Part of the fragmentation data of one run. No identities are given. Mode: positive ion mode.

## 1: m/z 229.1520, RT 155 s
84.070 8
86.087 81
87.091 3
91.045 3
103.047 4
110.063 10
116.063 100
120.073 8
129.096 5
130.081 6
136.068 7

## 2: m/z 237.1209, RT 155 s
84.072 7
103.047 8
110.062 4
118.058 3
120.074 100
121.076 12
129.096 3
130.065 3
130.079 3
131.042 5
147.061 2
166.081 16
167.087 2

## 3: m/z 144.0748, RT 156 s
89.028 18
90.036 7
91.045 97
92.049 8
103.045 9
115.047 100
116.051 34
117.051 76
118.057 50
127.048 10
128.043 18
141.047 11
142.059 31
144.075 89

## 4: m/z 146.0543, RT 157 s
86.087 9
90.036 6
91.045 90
103.044 7
115.047 19
116.051 8
117.050 100
118.057 71
119.057 5
127.047 8
128.044 7
143.067 42
144.074 49
146.055 6

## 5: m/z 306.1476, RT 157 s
84.034 6
84.072 5
86.087 8
102.047 7
104.044 21
110.064 7
129.096 100
130.099 9
133.026 19
136.070 6
145.090 6
150.053 12
159.106 7
175.114 5

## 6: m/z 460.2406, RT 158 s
86.087 48
102.047 24
129.060 35
129.095 16
147.108 13
171.108 65
173.087 23
199.175 14
201.083 100
202.089 17
219.094 15
230.112 14
242.148 33
258.107 17

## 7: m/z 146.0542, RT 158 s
84.069 5
86.087 6
89.030 8
90.037 10
91.045 100
92.047 7
115.047 26
116.044 4
117.050 87
118.058 45
119.062 9
127.048 4
143.067 48
144.074 39

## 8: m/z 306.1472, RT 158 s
84.071 8
102.047 5
104.044 10
110.063 6
120.073 3
129.096 100
130.042 3
130.099 5
133.026 16
150.053 15
152.054 4
159.107 4
175.112 3
188.066 4

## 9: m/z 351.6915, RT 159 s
84.035 12
84.071 12
86.086 12
101.062 14
110.064 18
120.073 100
130.081 13
136.068 14
143.113 25
173.123 35
175.114 13
177.098 18
183.109 21
201.119 20

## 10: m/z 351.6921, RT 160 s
84.035 15
102.046 24
116.064 14
120.074 100
128.099 14
129.095 31
136.069 25
143.111 33
173.124 51
175.114 35
177.098 24
183.107 14
201.119 39
244.163 16

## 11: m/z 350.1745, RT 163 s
84.035 24
84.071 24
86.087 21
120.073 100
129.095 22
136.068 25
143.112 29
158.087 17
171.072 17
173.124 77
175.114 31
177.098 32
183.109 17
201.121 44

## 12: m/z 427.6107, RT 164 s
81.025 4
84.071 3
86.087 3
112.043 19
120.074 4
129.096 4
136.056 100
137.060 7
148.055 3
152.051 9
185.160 4
192.071 4
216.086 6
223.104 17

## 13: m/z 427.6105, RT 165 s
81.024 6
112.043 19
120.073 4
129.095 2
136.055 100
137.059 9
152.053 4
178.082 2
188.068 3
192.071 2
216.084 5
223.104 12
251.098 2

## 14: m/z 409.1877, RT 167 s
112.043 10
120.074 6
127.081 3
129.095 6
136.067 8
144.076 6
146.054 25
159.086 5
170.055 3
188.067 100
189.070 10
205.096 11
213.121 5
279.131 5

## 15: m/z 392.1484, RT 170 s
84.034 36
84.072 26
86.087 19
110.063 46
112.043 24
117.029 100
120.074 76
129.096 47
130.042 60
136.056 62
147.107 19
160.073 24
162.017 39
245.094 47

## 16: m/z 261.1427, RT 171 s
84.035 100
84.071 26
86.087 81
102.047 9
110.062 15
114.048 14
120.073 40
129.095 12
130.044 23
132.096 18
142.045 24
169.081 14
198.108 22
244.115 11

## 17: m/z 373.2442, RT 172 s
84.035 14
84.070 25
86.087 80
101.065 13
102.048 14
120.074 13
129.096 34
130.044 89
132.095 21
136.067 16
143.111 13
147.071 100
199.175 19
260.158 22

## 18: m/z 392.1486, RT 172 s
84.071 15
110.064 25
112.043 39
117.030 54
120.073 42
129.095 31
130.043 31
136.056 100
147.071 20
152.050 16
160.074 20
162.017 20
216.084 12
245.095 40

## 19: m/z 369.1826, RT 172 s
84.071 19
86.087 38
102.046 28
110.063 40
120.074 62
129.095 20
136.055 27
136.070 22
145.091 39
162.073 56
173.088 23
175.114 26
188.052 30
252.071 100

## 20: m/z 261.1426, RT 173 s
84.035 100
84.071 7
86.087 80
102.047 7
120.073 8
129.096 7
130.043 18
132.095 15
142.044 30
152.102 14
169.081 14
170.113 8
198.109 27
244.116 12

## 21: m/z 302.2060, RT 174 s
84.035 20
84.071 32
86.087 100
87.089 9
110.063 23
116.064 9
120.073 15
129.096 42
130.080 24
136.066 11
145.092 15
147.107 14
156.070 8
199.176 12

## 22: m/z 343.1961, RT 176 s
84.071 26
86.088 23
110.063 24
125.065 24
128.101 13
129.096 43
130.081 20
136.069 100
143.114 12
147.107 16
229.151 34
239.137 76
267.129 18
309.143 52

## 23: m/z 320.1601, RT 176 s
84.035 11
84.072 16
102.045 6
110.063 23
120.073 100
121.078 9
129.096 11
130.078 7
136.068 15
147.107 7
150.053 6
217.131 34
218.131 5
223.104 20

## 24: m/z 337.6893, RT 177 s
84.071 40
86.087 100
102.047 42
110.064 23
120.074 41
129.096 66
130.080 69
136.070 27
147.108 67
156.075 20
169.056 45
260.194 30
284.086 23
302.098 26

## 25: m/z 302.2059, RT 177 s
84.071 32
86.087 100
110.063 16
116.063 11
120.074 9
129.096 50
130.079 23
136.059 15
141.058 9
147.107 13
155.074 9
175.115 9
189.120 12
199.176 11

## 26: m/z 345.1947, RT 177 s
84.072 34
86.087 27
110.064 37
129.096 40
130.080 28
136.069 100
143.112 17
147.107 18
171.109 18
213.118 16
229.152 28
239.138 46
309.145 39
319.159 17

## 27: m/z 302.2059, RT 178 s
84.035 21
84.072 23
86.087 100
110.064 22
120.073 12
129.095 27
130.058 7
130.080 20
136.066 11
147.106 15
158.086 8
175.115 17
185.160 9
201.120 9

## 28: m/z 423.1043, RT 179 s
81.024 13
84.072 11
112.043 74
120.074 20
129.096 39
136.056 100
137.057 7
152.052 12
153.058 8
170.089 7
185.088 9
215.136 25
216.084 9
261.151 9

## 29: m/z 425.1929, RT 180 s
81.024 12
86.087 12
112.043 42
120.074 14
129.096 48
136.056 51
152.051 16
153.061 12
170.087 12
185.087 27
213.083 23
215.135 100
216.140 10
261.154 12

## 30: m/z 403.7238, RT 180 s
84.071 23
116.063 50
129.096 100
136.056 68
141.096 44
152.052 42
169.092 52
187.103 26
199.104 64
200.135 22
203.099 20
227.100 23
284.161 26
297.190 26

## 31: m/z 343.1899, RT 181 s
84.034 21
84.071 37
86.087 38
102.047 19
110.064 28
127.080 33
129.095 56
130.080 19
136.069 100
143.112 31
155.076 31
175.115 59
229.152 20
239.136 18

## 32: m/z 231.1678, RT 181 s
84.033 3
84.071 13
86.087 60
87.090 3
110.064 4
112.078 4
116.063 100
117.069 4
120.074 8
129.096 4
130.057 3
132.095 7
133.101 3
159.087 3

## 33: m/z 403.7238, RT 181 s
84.072 16
110.064 13
116.063 55
129.096 100
136.056 15
141.097 56
152.052 19
169.092 61
187.104 25
199.104 86
200.136 28
227.100 30
284.158 24
297.191 27

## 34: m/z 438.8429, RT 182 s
84.035 21
104.044 27
120.074 27
129.095 37
130.043 42
130.079 18
136.056 97
147.108 23
152.052 100
171.144 61
185.053 35
231.041 34
235.017 25
426.149 32

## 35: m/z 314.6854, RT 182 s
84.071 46
110.062 25
116.063 29
127.079 18
129.096 79
130.080 49
141.060 39
141.097 25
147.107 60
171.144 26
187.104 100
226.153 18
229.150 26
244.163 90

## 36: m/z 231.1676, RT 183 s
84.035 5
84.071 18
86.087 57
87.091 3
110.064 5
115.046 3
116.063 100
117.066 7
120.073 6
129.095 6
132.097 6
142.062 3
159.084 5
175.113 3

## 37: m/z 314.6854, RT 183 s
84.071 44
86.088 37
110.063 33
116.063 53
129.096 87
130.080 43
141.060 42
142.080 21
147.107 69
159.071 20
171.145 40
175.114 28
187.104 91
244.163 100

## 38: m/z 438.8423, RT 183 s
84.034 25
110.062 19
120.073 20
129.096 31
130.044 18
135.024 15
136.056 100
152.051 85
171.144 21
185.052 18
202.079 15
231.041 16
235.017 13
426.148 13

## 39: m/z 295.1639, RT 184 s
84.035 16
84.071 30
86.087 56
110.063 13
116.064 6
119.041 7
120.073 23
129.095 34
130.080 11
136.056 100
147.107 13
164.089 23
165.048 6
175.114 11

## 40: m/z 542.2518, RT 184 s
129.095 7
136.069 33
173.051 7
178.082 10
201.120 8
223.105 100
224.108 14
234.142 8
251.100 19
302.098 10
344.192 5
345.178 8
373.134 6
433.240 5

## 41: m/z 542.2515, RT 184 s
102.047 5
129.095 7
136.069 32
147.107 6
173.051 9
178.082 11
201.119 6
223.105 100
224.107 14
234.142 8
251.101 19
302.096 9
345.177 8
373.135 6

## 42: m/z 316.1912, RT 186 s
84.035 15
86.087 100
110.064 24
115.079 14
116.063 41
129.095 17
140.065 16
141.060 14
158.087 26
175.114 73
203.099 42
227.100 17
231.095 16
269.121 15

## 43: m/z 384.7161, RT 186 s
84.035 14
102.047 20
129.096 30
147.107 25
155.076 48
173.087 38
173.124 14
183.145 56
211.141 30
226.152 14
244.163 100
245.165 13
325.186 20
358.208 15

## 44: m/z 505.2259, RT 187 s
126.048 20
129.095 45
136.056 26
147.107 25
152.051 32
171.145 100
173.087 21
195.108 18
213.120 63
230.074 21
250.118 49
310.176 42
407.227 21
438.182 21

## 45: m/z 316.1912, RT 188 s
84.035 15
84.071 13
86.087 100
102.047 15
110.063 17
116.063 37
129.095 13
140.065 17
158.086 26
175.115 66
203.099 27
227.101 12
231.095 11
269.121 16

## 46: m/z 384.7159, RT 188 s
84.035 22
102.047 22
129.096 30
130.079 15
147.107 28
155.076 44
173.088 38
173.123 14
183.145 61
211.141 23
226.152 15
244.162 100
325.186 21
358.207 16

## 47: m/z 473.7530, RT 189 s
115.079 29
116.063 56
129.096 85
141.097 27
169.092 51
185.088 70
187.103 25
198.121 29
213.084 46
215.136 43
226.116 52
226.153 100
284.159 49
325.186 24

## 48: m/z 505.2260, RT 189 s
84.072 28
86.087 28
126.048 44
129.096 70
136.057 28
152.051 32
171.145 42
173.087 27
173.124 29
195.109 50
201.119 33
213.121 100
310.175 87
407.227 44

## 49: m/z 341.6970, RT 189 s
84.071 24
86.087 100
110.063 28
116.063 35
129.095 31
141.097 16
157.128 19
158.087 25
175.114 95
199.104 48
226.116 17
227.099 34
269.123 22
287.133 16

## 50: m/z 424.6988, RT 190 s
103.046 3
120.074 100
121.077 11
129.096 3
140.076 4
158.087 5
173.051 6
175.115 12
191.114 14
255.143 25
272.170 7
288.080 9
343.208 19
344.212 4

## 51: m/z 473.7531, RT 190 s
86.087 26
110.063 29
116.063 50
129.096 100
141.096 35
169.093 53
185.089 41
187.105 26
213.084 43
215.136 50
226.116 44
226.152 73
229.151 30
284.160 35

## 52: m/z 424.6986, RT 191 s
103.046 4
120.074 100
121.077 10
140.076 5
158.087 5
173.051 7
175.114 9
191.114 11
255.143 20
256.146 3
272.170 5
288.082 7
343.208 15
344.210 3

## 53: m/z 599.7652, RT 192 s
136.069 100
137.072 11
152.052 7
173.052 8
175.066 8
203.063 6
234.141 9
235.142 9
302.097 10
345.177 9
348.118 21
349.120 6
366.129 6
373.136 9

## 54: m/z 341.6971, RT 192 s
84.035 39
84.072 39
86.087 100
102.047 24
110.063 67
116.063 26
120.073 38
129.095 74
130.081 35
136.069 25
143.112 24
175.115 65
199.105 24
229.152 23

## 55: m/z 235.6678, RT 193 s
83.053 7
84.072 84
85.075 12
86.087 100
87.091 7
110.063 30
120.075 7
129.095 28
130.079 57
131.085 5
147.107 28
175.114 8
199.175 6
226.153 6

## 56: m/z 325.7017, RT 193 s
84.071 41
86.087 77
110.063 48
116.063 59
120.073 57
129.096 50
136.069 60
141.096 58
158.087 27
169.092 39
175.114 83
213.119 87
255.142 100
272.169 40

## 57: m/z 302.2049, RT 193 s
84.035 7
84.071 24
86.087 100
110.063 20
120.074 11
129.095 23
130.081 14
136.070 6
141.096 6
147.106 8
156.071 6
158.088 6
189.119 15
199.177 9

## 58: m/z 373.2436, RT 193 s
84.035 4
84.071 4
86.087 26
128.100 7
129.096 7
130.043 15
136.070 6
147.071 11
173.124 100
174.127 4
175.104 14
199.177 5
201.120 14
244.162 4

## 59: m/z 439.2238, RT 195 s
110.064 100
143.112 46
162.097 18
171.108 15
199.104 36
215.136 88
221.100 31
227.100 42
267.107 32
354.171 26
356.144 30
378.140 18
396.151 26
424.146 20

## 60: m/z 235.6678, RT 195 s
84.034 9
84.071 68
85.074 7
86.087 100
103.046 19
110.063 38
120.073 98
129.096 41
130.080 81
147.107 39
175.114 6
189.136 13
207.109 7
226.151 6

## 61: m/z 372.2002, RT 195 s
84.071 3
86.087 20
128.100 10
129.096 6
130.080 3
141.060 2
147.107 4
159.071 9
173.124 100
174.127 4
175.103 11
187.104 5
201.120 11
244.163 9

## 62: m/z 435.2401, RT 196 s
102.047 16
110.063 28
140.065 44
147.107 18
168.061 20
169.092 20
183.145 37
185.088 20
203.099 100
211.141 26
215.136 17
231.095 39
244.163 73
325.186 27

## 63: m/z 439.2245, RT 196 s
110.063 100
143.112 40
162.097 18
171.145 23
199.104 34
215.136 79
221.100 30
227.100 57
267.107 29
354.170 18
356.145 26
378.140 16
396.151 25
424.146 16

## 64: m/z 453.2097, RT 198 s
120.074 100
121.077 9
140.076 6
158.088 7
173.051 7
175.115 16
177.098 80
178.101 10
205.094 16
255.143 33
272.170 11
288.082 9
343.208 25
344.211 5

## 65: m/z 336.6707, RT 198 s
86.087 12
91.045 23
109.069 8
110.063 9
119.042 29
124.080 72
129.096 14
136.070 95
137.073 9
170.088 100
183.144 14
235.116 9
281.123 18
299.135 15

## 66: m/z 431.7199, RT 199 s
84.071 14
86.087 36
129.096 46
136.069 100
147.108 19
159.072 14
159.107 15
169.129 17
173.124 15
187.140 21
215.136 23
217.114 51
244.163 46
245.111 14

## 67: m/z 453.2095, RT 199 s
120.074 100
121.077 10
129.096 6
140.076 6
158.087 6
173.052 7
175.115 17
177.098 70
178.101 9
205.094 15
255.143 33
272.170 9
288.081 10
343.208 24

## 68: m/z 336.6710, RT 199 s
84.071 21
86.087 23
91.045 26
110.063 14
119.042 24
120.074 20
124.080 78
129.096 28
136.069 85
170.088 100
183.145 12
235.116 13
281.123 17
299.132 14

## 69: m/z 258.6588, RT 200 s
84.071 46
86.087 100
110.063 34
112.079 12
116.064 20
120.074 32
129.095 22
130.082 18
141.097 11
156.098 27
158.087 21
175.114 59
183.111 11
201.120 58

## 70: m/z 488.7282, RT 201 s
120.074 100
121.077 10
129.059 5
175.115 13
177.098 14
191.114 6
205.094 5
255.143 29
272.170 9
276.133 9
288.081 8
343.208 26
344.211 5
458.236 13

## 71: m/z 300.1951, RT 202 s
84.071 18
86.087 100
110.063 24
115.080 12
116.064 21
120.074 14
129.095 22
136.069 12
142.080 14
158.088 19
169.093 13
175.114 43
187.103 35
255.144 13

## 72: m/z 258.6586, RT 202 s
84.071 42
86.087 41
110.064 35
118.058 20
120.073 17
129.095 25
132.074 18
144.075 28
146.054 72
159.086 33
170.054 21
175.114 18
188.067 100
201.120 17

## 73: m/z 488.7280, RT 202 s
120.074 100
121.077 10
129.059 5
158.087 5
173.051 5
175.114 12
177.098 13
191.114 5
255.143 27
272.170 8
276.133 7
288.081 8
343.208 22
458.236 11

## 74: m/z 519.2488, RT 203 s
86.087 100
110.063 61
120.073 43
129.096 48
147.070 38
156.072 96
173.125 30
185.088 25
185.161 84
201.120 27
212.100 51
267.108 31
285.116 25
400.146 32

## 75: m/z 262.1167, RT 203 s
84.071 9
110.063 10
118.058 21
120.073 10
129.096 8
130.058 18
132.075 28
142.059 8
144.075 23
146.054 83
159.086 23
170.056 22
188.066 100
189.070 10

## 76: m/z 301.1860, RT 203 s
84.071 14
86.087 100
110.063 17
116.063 29
120.074 12
129.096 30
130.080 10
136.069 16
157.127 15
158.088 11
175.114 25
187.105 13
189.120 9
199.176 13

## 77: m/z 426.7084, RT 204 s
86.087 5
103.046 8
120.074 100
121.077 11
129.096 9
130.080 5
133.055 6
147.107 7
157.056 5
175.066 5
203.063 14
244.090 5
318.093 7
335.120 5

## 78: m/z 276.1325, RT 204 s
86.087 7
110.064 8
118.057 8
120.073 8
129.096 7
130.059 11
132.074 11
144.075 17
146.054 68
159.087 18
170.055 13
188.067 100
189.069 9
205.094 6

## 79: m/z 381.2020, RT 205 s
86.087 47
104.044 31
110.064 40
110.088 23
116.064 22
120.073 45
129.095 35
155.113 100
158.090 24
175.114 53
189.066 20
203.117 35
246.088 27
269.122 19

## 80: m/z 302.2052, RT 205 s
84.071 34
86.087 100
110.064 13
116.063 37
120.074 24
125.064 19
129.095 45
130.081 11
136.069 11
157.128 17
159.087 11
175.114 16
187.104 11
188.066 15

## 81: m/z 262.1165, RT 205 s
84.071 26
86.087 17
103.046 12
116.063 22
118.057 14
120.074 100
129.096 14
130.059 17
132.074 33
144.075 15
146.055 67
159.086 24
170.054 16
188.067 71

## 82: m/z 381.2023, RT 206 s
84.071 31
86.087 88
104.045 38
110.063 46
110.088 30
116.063 29
120.073 44
129.095 50
136.069 29
155.113 100
158.090 38
171.144 38
175.115 55
203.117 37

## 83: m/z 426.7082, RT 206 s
84.034 10
84.071 8
86.087 24
110.063 12
120.074 100
121.077 11
129.095 18
130.080 9
136.069 9
147.107 11
203.062 14
217.115 8
229.153 9
318.092 9

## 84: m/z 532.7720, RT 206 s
86.087 57
110.064 21
129.096 23
156.071 70
172.068 13
185.161 60
187.067 14
187.104 13
201.119 18
213.156 16
235.116 38
253.128 100
254.131 14
301.112 15

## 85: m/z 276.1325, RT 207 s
84.071 17
86.087 14
110.063 17
118.057 8
120.073 13
129.096 17
132.074 9
136.070 8
144.075 19
146.054 58
159.087 20
170.056 15
188.067 100
189.070 9

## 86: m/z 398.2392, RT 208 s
84.071 27
86.087 100
110.063 32
116.063 24
120.073 26
129.096 47
136.069 71
141.097 27
143.112 25
155.076 21
175.114 81
199.176 33
213.121 35
384.189 24

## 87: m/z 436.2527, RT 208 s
84.071 25
86.087 92
102.047 30
110.064 47
120.074 59
127.081 21
129.095 71
136.069 100
143.112 26
159.074 21
175.114 29
186.083 36
187.067 32
201.121 20

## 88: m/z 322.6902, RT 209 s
84.036 14
84.071 28
86.087 100
110.063 26
116.064 35
120.074 48
129.095 41
136.070 28
143.112 26
158.087 41
173.088 17
175.114 44
201.121 56
229.116 15

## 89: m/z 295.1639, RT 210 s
84.072 10
86.087 13
91.045 8
103.046 11
110.063 11
119.042 8
120.074 100
121.077 13
129.096 12
130.059 7
130.080 7
136.069 41
159.087 9
177.097 8

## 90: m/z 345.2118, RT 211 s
84.035 25
84.071 27
86.087 100
110.063 41
120.075 31
127.080 53
129.095 44
130.080 28
141.096 49
152.065 46
169.092 39
183.109 35
186.120 42
198.072 29

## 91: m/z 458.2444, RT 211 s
86.087 76
102.047 32
104.045 46
110.063 34
120.074 63
129.096 100
136.069 31
157.092 30
187.104 37
197.124 32
203.116 37
215.135 61
243.131 33
244.163 36

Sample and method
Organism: Kyphosus vaigiensis
MS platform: maXis
Preparation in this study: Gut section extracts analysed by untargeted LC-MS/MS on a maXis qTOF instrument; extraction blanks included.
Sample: setting: farmed; treatment: Gracilaria diet; material: stomach
Study: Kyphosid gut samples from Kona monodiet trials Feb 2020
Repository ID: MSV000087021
